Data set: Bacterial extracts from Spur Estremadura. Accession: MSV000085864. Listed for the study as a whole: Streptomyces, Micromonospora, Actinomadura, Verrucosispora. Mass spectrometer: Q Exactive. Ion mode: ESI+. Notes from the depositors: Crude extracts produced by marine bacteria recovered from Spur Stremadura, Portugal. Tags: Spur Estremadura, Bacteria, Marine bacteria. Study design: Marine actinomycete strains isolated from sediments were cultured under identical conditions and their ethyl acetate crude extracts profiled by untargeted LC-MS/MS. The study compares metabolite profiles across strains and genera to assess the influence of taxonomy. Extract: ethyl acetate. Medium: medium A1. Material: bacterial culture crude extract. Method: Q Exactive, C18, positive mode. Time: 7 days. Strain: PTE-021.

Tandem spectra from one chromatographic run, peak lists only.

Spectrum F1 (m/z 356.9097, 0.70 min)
90.9771,999
220.9342,820
288.9216,374
287.8850,102

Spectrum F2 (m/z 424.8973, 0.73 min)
90.9771,999
220.9341,792
288.9215,513
305.2484,49
158.9642,44
305.2161,42
289.0409,25
305.2766,22

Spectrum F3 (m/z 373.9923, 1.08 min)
328.9941,999
345.9971,610
248.9563,416
373.9927,364
98.9844,207
352.0462,133
245.9570,132
256.9851,110
327.9867,98
263.9674,91
305.2083,86
351.0582,85
271.9949,81
372.0524,75

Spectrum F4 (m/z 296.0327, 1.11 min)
229.0269,999
273.0166,972
211.0163,552
255.0060,450
227.0112,365
245.0218,250
211.1075,111
125.0710,62
197.0001,45
97.0766,43
164.0933,34
153.0657,30
250.0933,26
278.0876,25

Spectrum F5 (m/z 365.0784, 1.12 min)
211.1076,999
257.0443,372
84.9603,316
201.0181,164
229.0130,160
275.0545,85
337.0814,71
219.0285,56
305.1816,50
305.2105,44
155.0813,38
192.9967,37
211.0037,35
171.0135,34

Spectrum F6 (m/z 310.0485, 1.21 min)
100.0761,999
211.1075,336
243.0424,285
287.0320,270
269.0212,205
225.0319,191
241.0261,141
259.0363,71
138.0915,41
258.9967,40
139.0864,32
167.0564,32
251.0087,27

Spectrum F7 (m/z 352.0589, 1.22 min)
285.0529,999
329.0428,889
311.0320,610
267.0423,493
283.0372,191
301.0479,126
181.0974,82
281.0229,41
299.0325,38
165.1028,36
265.0266,36
209.0913,28
253.0263,25
352.0591,22

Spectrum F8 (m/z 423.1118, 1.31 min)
213.0069,999
84.9602,426
111.0443,298
90.9772,278
231.0177,235
185.0123,166
211.0203,143
194.9961,96
211.1076,81
167.0013,63
287.0611,56
305.1641,42
212.1104,36
83.0498,35

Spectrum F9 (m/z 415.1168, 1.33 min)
415.1173,999
305.0796,627
261.0731,376
195.0434,370
287.0691,122
305.1659,77
305.1369,73
177.0323,63
133.0259,53
90.9774,45
111.0441,41
356.2016,37
146.0385,34

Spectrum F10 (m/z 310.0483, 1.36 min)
100.0761,999
243.0425,451
287.0322,425
211.1076,330
225.0317,288
269.0217,288
241.0264,150
259.0369,89
139.0867,34
195.0217,22
138.0914,20

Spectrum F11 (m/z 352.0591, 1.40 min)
285.0528,999
329.0427,924
311.0323,630
267.0424,456
283.0379,185
301.0479,95
288.0363,81
181.0974,80
305.1523,61
305.1193,55
281.0222,45
165.1030,42
270.0274,40
244.0457,39

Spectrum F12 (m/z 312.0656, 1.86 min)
289.0476,999
245.0581,751
271.0371,297
227.0474,254
243.0426,240
261.0532,210
305.1864,90
158.0604,70
153.1023,67
305.2172,52
200.9962,49
219.0072,43
305.1520,42
200.0359,36
